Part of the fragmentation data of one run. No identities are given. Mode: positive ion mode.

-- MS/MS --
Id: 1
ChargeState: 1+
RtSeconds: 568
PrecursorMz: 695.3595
125.0001: 3
168.9436: 1
184.0740: 100
185.0774: 16
210.7714: 1
268.1853: 2
309.2802: 2
329.7031: 1
383.1557: 2
393.0876: 3
427.4130: 1
457.1956: 11
525.1743: 2
637.3066: 73

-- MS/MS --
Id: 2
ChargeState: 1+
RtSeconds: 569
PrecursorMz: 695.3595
184.0444: 100
185.0922: 12
365.1169: 10
565.4995: 7
607.3569: 8
610.4678: 9
621.4495: 14
635.3854: 30
637.4449: 20
642.4155: 6
651.2902: 11
657.2131: 8
659.4481: 12
677.6135: 33

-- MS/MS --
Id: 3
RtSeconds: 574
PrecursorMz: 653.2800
99.0264: 1
329.0985: 8
385.1610: 4
409.0652: 7
485.0969: 1
541.1594: 32
597.2225: 100
653.2843: 83

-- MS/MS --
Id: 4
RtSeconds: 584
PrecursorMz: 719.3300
189.0317: 3
241.0633: 6
245.0946: 10
277.0400: 2
301.1573: 1
333.1031: 2
363.1135: 4
389.1652: 2
419.1761: 100
663.2629: 3
719.3256: 10

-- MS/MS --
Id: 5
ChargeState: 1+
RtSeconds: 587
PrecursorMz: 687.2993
147.1176: 2
198.9931: 20
239.0479: 2
245.0952: 2
275.0247: 2
331.0875: 24
387.1506: 68
388.1539: 4
519.1125: 15
575.1753: 78
576.1783: 5
631.2380: 100
632.2437: 8
687.3012: 23

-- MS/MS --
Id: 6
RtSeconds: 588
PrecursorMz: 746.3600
106.9668: 3
133.0865: 20
177.1122: 7
387.1484: 13
389.1504: 3
542.7158: 4
575.1735: 14
576.1702: 7
631.2368: 90
632.2403: 35
633.2333: 3
687.2999: 100
688.3033: 57
689.2997: 7

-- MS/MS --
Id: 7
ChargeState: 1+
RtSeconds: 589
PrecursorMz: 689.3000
198.9931: 11
200.9900: 24
331.0876: 8
332.0909: 7
333.0849: 30
387.1508: 14
388.1542: 19
389.1481: 74
521.1100: 19
576.1787: 24
577.1725: 92
632.2417: 26
633.2358: 100
689.2999: 19

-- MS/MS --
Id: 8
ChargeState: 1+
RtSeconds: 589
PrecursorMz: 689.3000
388.1886: 1
389.2333: 3
576.2427: 3
577.2175: 6
631.8446: 14
632.4910: 56
633.1692: 100
689.3044: 4

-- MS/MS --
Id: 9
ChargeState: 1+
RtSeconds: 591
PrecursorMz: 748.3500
133.0858: 20
177.1132: 8
389.1472: 23
451.6732: 5
480.6544: 5
576.1768: 8
577.1706: 28
578.1758: 10
632.2390: 19
633.2343: 100
634.2368: 33
688.3005: 12
689.2972: 53
690.3006: 26

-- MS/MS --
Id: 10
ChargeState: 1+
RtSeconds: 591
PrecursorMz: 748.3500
687.4108: 2
688.3353: 18
689.3309: 100
690.3183: 18
730.5994: 2
739.2126: 5

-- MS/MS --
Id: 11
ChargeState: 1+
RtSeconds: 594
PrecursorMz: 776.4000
586.4128: 2
591.8189: 2
673.2422: 2
687.4418: 12
688.5605: 8
689.3562: 100
691.3205: 3
716.2827: 5
718.2910: 2
732.2691: 2
740.3906: 2
741.4875: 3
758.5549: 6
759.4758: 4

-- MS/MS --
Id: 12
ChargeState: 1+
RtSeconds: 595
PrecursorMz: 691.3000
200.9897: 23
333.0844: 17
334.0877: 16
389.1474: 39
390.1507: 53
391.1536: 15
522.1129: 13
577.1720: 23
578.1751: 77
579.1783: 37
633.2353: 13
634.2385: 100
635.2406: 58
691.3049: 19

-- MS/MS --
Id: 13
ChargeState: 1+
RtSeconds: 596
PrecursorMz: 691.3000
389.1040: 2
390.2216: 2
577.3936: 1
578.2513: 4
579.2321: 2
633.6871: 24
634.4221: 100
635.2658: 30

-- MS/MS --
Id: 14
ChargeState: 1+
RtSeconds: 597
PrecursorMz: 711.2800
561.4327: 100

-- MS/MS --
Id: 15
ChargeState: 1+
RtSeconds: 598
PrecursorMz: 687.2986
147.1175: 2
198.9929: 19
239.0478: 3
245.0947: 2
275.0244: 2
331.0872: 23
387.1504: 66
519.1121: 15
575.1749: 78
631.2376: 100
687.3007: 24

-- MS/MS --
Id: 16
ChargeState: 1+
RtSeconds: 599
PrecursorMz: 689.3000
198.9928: 8
200.9897: 15
331.0870: 6
333.0844: 19
387.1501: 13
388.1536: 17
389.1475: 58
521.1093: 15
575.1753: 6
576.1782: 23
577.1723: 71
632.2411: 29
633.2357: 100
689.2991: 23

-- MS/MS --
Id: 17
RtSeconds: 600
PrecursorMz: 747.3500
296.9755: 3
547.3610: 2
638.4027: 2
645.2707: 1
685.7822: 1
687.4237: 20
688.4343: 41
689.3886: 100
719.8558: 1
721.0326: 1
728.4090: 1
729.6803: 4
730.5093: 1
739.1276: 3

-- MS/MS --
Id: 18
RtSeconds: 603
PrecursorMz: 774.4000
616.0905: 13
674.1818: 10
687.3547: 100
689.2365: 28
697.6431: 28
714.3789: 29
716.5951: 10
730.3945: 13
738.1884: 13
739.5494: 28
742.9055: 20
754.5549: 11
756.4501: 57
757.6448: 57

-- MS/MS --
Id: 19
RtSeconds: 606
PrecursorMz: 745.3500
599.4188: 6
615.4354: 6
645.3640: 6
669.3489: 5
670.8789: 5
684.6575: 10
685.5853: 16
687.2897: 91
700.7676: 5
701.4866: 8
709.4003: 6
725.9807: 7
727.4872: 100
728.5305: 37

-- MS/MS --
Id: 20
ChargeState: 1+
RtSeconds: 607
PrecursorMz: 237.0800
123.1322: 9
137.0691: 4
151.1830: 4
161.2067: 3
163.1516: 5
177.1650: 20
179.1521: 21
181.1351: 4
191.1535: 9
193.2010: 3
195.0232: 11
201.1475: 9
219.2030: 100
220.2763: 8

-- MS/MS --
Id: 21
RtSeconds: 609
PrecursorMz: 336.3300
184.1655: 3
198.1956: 3
212.2035: 4
221.1866: 3
226.2065: 4
235.2451: 3
238.2859: 3
240.2181: 5
252.2588: 3
254.2635: 3
266.2007: 3
280.2772: 3
301.2719: 36
319.3159: 100

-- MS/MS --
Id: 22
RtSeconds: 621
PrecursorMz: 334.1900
123.1052: 4
184.1606: 4
198.2350: 5
210.1774: 8
212.1685: 5
224.2592: 9
236.1621: 4
240.2749: 4
250.1881: 5
252.2113: 8
264.1680: 7
278.2467: 9
299.2825: 23
317.3111: 100

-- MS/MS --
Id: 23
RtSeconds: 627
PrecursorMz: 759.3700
120.9660: 19
219.1750: 21
281.0498: 7
374.2080: 19
375.2126: 10
385.2729: 7
386.2778: 9
407.2570: 11
505.2371: 16
506.2390: 11
589.1936: 8
617.2236: 8
645.2512: 67
701.3157: 100

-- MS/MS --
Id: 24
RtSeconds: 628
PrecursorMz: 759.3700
374.2434: 6
504.2020: 2
505.2455: 18
506.3667: 6
629.7054: 3
665.6511: 3
683.7341: 4
699.2971: 4
700.3575: 3
701.4357: 100
702.5889: 3
703.5414: 3
740.6795: 4
741.5813: 9

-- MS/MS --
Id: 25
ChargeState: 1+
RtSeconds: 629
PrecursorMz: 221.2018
113.0542: 8
123.1241: 8
133.1119: 12
135.1579: 3
137.1285: 9
159.1181: 3
164.1920: 4
165.1960: 7
175.1949: 17
177.1948: 17
179.1663: 16
193.2421: 16
203.1634: 100
204.2390: 12

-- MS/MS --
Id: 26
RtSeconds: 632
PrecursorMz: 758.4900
120.9665: 18
137.8635: 12
281.0250: 11
281.0486: 10
316.1382: 8
374.2072: 59
385.2757: 34
407.2567: 38
505.2343: 84
526.3062: 9
575.1631: 9
642.2135: 9
699.9195: 100
720.0534: 8

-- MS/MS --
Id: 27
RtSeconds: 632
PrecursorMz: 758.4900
281.0856: 14
374.1856: 21
503.1863: 12
505.2145: 100
697.6657: 12
698.7587: 57
699.9761: 92
700.8925: 43
701.5176: 30
702.5496: 12
714.4079: 9
739.7813: 9
740.5537: 26
741.5245: 29

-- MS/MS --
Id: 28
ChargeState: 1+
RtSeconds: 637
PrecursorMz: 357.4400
201.2435: 12
211.1699: 14
213.2320: 12
225.0440: 34
237.2782: 14
269.1205: 23
283.1709: 27
295.2191: 17
297.2369: 19
311.3505: 13
321.3304: 14
325.2002: 13
338.6572: 12
339.2928: 100

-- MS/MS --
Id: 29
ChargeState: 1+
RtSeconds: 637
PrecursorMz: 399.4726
115.0726: 65
123.0420: 17
143.0109: 8
146.0927: 30
173.0977: 10
181.0829: 13
183.0633: 14
199.0736: 64
209.0793: 13
211.0930: 10
213.0552: 100
267.1206: 30
311.1483: 10
381.3215: 12

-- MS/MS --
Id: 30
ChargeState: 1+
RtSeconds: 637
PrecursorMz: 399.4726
115.0974: 5
199.1366: 14
255.2106: 10
267.1984: 6
299.1444: 94
311.1876: 8
325.1312: 5
339.1508: 6
341.1540: 5
353.2220: 7
358.4449: 100
376.3626: 11
381.2169: 33
382.1981: 7

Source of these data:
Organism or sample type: Homo sapiens
MS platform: LTQ Velos ETD
Material: cerebrospinal fluid
Clinical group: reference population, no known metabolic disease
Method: LC-MS/MS lipidomics, positive mode
Project: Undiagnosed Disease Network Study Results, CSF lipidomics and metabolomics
